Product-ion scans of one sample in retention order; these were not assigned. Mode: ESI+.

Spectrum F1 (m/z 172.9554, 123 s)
144.954; 999
146.950; 947
145.958; 160
147.954; 99
123.109; 82
60.073; 76
55.016; 54
109.084; 48
145.055; 47
110.973; 41
108.979; 39
74.006; 38
100.103; 35
158.111; 31
81.027; 30
104.065; 25
126.994; 24

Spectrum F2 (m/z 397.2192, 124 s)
245.120; 999
397.217; 642
237.069; 485
186.143; 409
380.753; 376
81.065; 364
241.113; 357
105.033; 248
268.188; 246
278.177; 241
246.125; 240
210.086; 211
239.155; 205
175.075; 199
313.171; 178
235.203; 170
349.195; 162
119.090; 152

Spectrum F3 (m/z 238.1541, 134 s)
69.052; 999
126.113; 864
58.083; 271
127.116; 93
154.109; 66
125.128; 39
98.116; 37
198.158; 28
210.180; 25
83.105; 23
70.083; 12
69.014; 11
197.114; 10

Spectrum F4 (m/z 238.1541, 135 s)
69.035; 999
153.069; 165
169.964; 152
141.059; 149
70.034; 143
115.059; 125
70.064; 89

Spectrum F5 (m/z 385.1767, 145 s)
385.180; 999
242.830; 7
105.075; 6
357.310; 6
339.280; 5
130.051; 5
300.252; 5

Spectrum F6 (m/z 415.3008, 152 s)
248.984; 999
378.198; 652
111.042; 569
245.153; 462
307.108; 312
377.211; 238

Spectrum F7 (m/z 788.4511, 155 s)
788.455; 999
367.752; 124
242.277; 118
164.148; 104
133.091; 103
117.075; 85
774.551; 72
591.347; 70
309.706; 67
757.526; 64
160.034; 55
143.100; 54
771.512; 52
276.203; 48
59.048; 43
265.171; 43
704.388; 42
275.155; 40

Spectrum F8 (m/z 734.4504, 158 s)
734.453; 999
716.433; 25
670.420; 24
727.003; 18
717.472; 14
687.400; 10
621.574; 8
632.075; 7
361.201; 7

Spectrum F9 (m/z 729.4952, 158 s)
729.505; 999
680.460; 462
435.305; 293
411.286; 204
644.429; 175
591.521; 173
645.384; 168
694.462; 165
681.468; 140
448.229; 127
663.438; 125
589.492; 114
87.041; 111
682.444; 107
681.441; 101
685.437; 88
545.189; 85
676.450; 85

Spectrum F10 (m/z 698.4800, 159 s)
631.417; 999
632.425; 547
663.448; 258
613.405; 250
633.424; 231
99.079; 166
664.443; 140
305.206; 140
698.484; 114
306.212; 95
489.323; 90
223.131; 87
651.450; 83
614.405; 70
321.197; 69
649.433; 68
480.304; 64
665.445; 55

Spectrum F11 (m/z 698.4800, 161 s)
631.417; 999
651.442; 661
633.426; 571
632.422; 420
305.209; 375
649.428; 351
663.444; 230
634.446; 209
652.447; 154
613.413; 153
635.436; 122
615.409; 117
614.416; 108
363.253; 104
616.424; 102
698.477; 99
209.078; 98
393.276; 96

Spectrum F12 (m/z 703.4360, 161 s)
703.438; 999
564.499; 66
563.508; 65
689.419; 52
638.443; 19
421.257; 19
466.954; 19
83.082; 16
499.325; 14
566.515; 14
641.385; 13
585.267; 12
687.421; 11
457.293; 10
275.213; 10
559.279; 10
550.484; 9
267.156; 9

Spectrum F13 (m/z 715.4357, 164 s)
715.439; 999
643.333; 78
577.542; 37
293.184; 36
648.425; 35
400.296; 32
426.051; 31
183.219; 23
649.414; 22
122.108; 15
489.274; 15
465.322; 13
701.408; 7
693.261; 6

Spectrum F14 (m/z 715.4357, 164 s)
715.442; 999
355.211; 41
648.435; 38
631.424; 28
354.172; 27
667.470; 25
465.323; 24
648.403; 24
611.128; 23
647.415; 20
630.407; 19
117.090; 19
305.209; 19
439.233; 18
361.228; 17
179.141; 16
697.385; 15
463.311; 15

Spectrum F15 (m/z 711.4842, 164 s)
647.413; 999
662.438; 660
648.409; 478
663.443; 417
644.428; 332
288.192; 271
159.113; 248
417.296; 238
131.067; 232
393.265; 219
421.299; 212
323.198; 211
679.431; 206
394.267; 203
645.447; 195
177.110; 195
711.492; 182
450.282; 166

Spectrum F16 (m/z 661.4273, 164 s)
447.313; 999
253.166; 985
224.130; 971
242.282; 924
661.418; 904
449.292; 873
607.398; 841
388.248; 781
643.439; 765
523.493; 760
645.411; 689
412.290; 685
448.308; 685
450.307; 621
303.198; 619
205.123; 616
99.080; 614
128.078; 593

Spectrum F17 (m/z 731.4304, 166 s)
731.441; 999
685.402; 49
669.437; 41
599.397; 29
543.352; 25
591.516; 20
421.292; 17
665.398; 17
178.113; 17
671.415; 14
686.352; 14
683.393; 13
563.507; 12
726.967; 11
113.957; 11
670.412; 10
287.783; 9
681.551; 9

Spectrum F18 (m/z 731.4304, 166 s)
731.437; 999
669.431; 85
59.051; 84
592.534; 42
437.317; 35
172.950; 31
591.515; 30
687.460; 29
265.165; 28
715.419; 26
415.060; 25
591.534; 25
685.410; 24
590.513; 21
589.333; 19
686.389; 19
593.528; 18
373.202; 18

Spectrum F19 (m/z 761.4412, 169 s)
761.447; 999
695.384; 35
745.477; 27
632.350; 22
433.269; 22
743.480; 21
746.483; 21
713.391; 20
745.440; 18
695.418; 18
671.425; 18
742.487; 14
655.420; 13
714.393; 11
705.512; 11
688.266; 10
655.554; 10
730.430; 9

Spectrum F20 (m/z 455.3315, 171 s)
455.336; 999
195.141; 13

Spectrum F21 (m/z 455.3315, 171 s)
455.334; 999

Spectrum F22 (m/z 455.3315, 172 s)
455.333; 999
86.098; 27
236.087; 14
129.093; 12
452.816; 10
452.845; 8
400.711; 8
298.974; 5

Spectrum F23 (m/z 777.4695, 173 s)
777.476; 999
737.498; 20
715.461; 18
737.466; 16
715.526; 14
323.283; 11
697.439; 11
743.439; 9
485.242; 8
759.467; 7
773.886; 6
772.521; 6
356.993; 6
363.807; 6
368.871; 5
749.371; 5

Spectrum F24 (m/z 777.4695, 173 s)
777.473; 999
715.436; 41
564.502; 28
386.252; 25
537.524; 20
473.204; 20
693.398; 18
625.322; 18
716.452; 17
563.486; 17
718.478; 16
563.521; 16
217.161; 15
746.448; 15
107.087; 14
97.062; 14
664.738; 13
716.432; 13

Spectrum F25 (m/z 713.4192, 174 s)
713.420; 999
665.433; 128
177.111; 128
592.492; 92
629.410; 72
259.165; 70
666.419; 70
661.423; 64
649.459; 63
233.169; 63
73.026; 58
314.190; 55
71.084; 54
520.331; 50
667.444; 47
177.081; 47
362.326; 47
443.267; 40

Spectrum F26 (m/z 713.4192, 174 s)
713.427; 999
107.084; 152
135.114; 133
121.097; 130
59.048; 111
252.161; 108
251.161; 104
433.298; 100
129.091; 97
629.410; 92
148.072; 90
120.970; 89
245.185; 88
355.227; 85
395.269; 83
164.015; 83
95.087; 79
113.056; 79

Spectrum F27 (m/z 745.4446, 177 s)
745.445; 999
729.458; 47
504.308; 46
345.191; 44
730.439; 42
605.528; 37
265.164; 35
729.318; 32
302.208; 28
255.165; 26
737.514; 26
604.536; 22
86.096; 20
486.394; 19
221.117; 19
606.528; 18
605.572; 17
260.205; 17

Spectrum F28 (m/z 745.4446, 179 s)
745.451; 999
604.535; 28
103.856; 24
461.385; 18
605.550; 17
400.358; 15
584.374; 13
656.411; 11
685.430; 10
242.048; 10
740.641; 10
69.032; 8
86.093; 7
321.309; 7
470.338; 7
655.428; 7
696.426; 6
448.312; 6

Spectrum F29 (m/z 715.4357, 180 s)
715.440; 999
671.463; 14
577.505; 11
488.234; 9
448.302; 9
700.418; 8
353.262; 7
469.304; 7
129.085; 7
496.358; 7
194.059; 7
638.452; 6
61.089; 6
683.393; 5
359.213; 5
667.382; 5
405.250; 5

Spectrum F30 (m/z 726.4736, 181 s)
726.476; 999
678.425; 507
677.420; 411
659.417; 370
660.425; 296
447.293; 280
316.727; 243
97.102; 144
661.413; 119
251.157; 119
487.396; 110
681.404; 109
488.431; 109
614.399; 107
662.431; 105
642.402; 100
679.412; 100
493.308; 100

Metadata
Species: Antarctic bacteria
Acquired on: Agilent QTOF
Study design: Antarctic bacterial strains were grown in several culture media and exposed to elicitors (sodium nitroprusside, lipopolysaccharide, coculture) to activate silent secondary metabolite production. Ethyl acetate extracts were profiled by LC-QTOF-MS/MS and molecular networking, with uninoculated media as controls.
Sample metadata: treatment: untreated control; medium: ISP4
Project: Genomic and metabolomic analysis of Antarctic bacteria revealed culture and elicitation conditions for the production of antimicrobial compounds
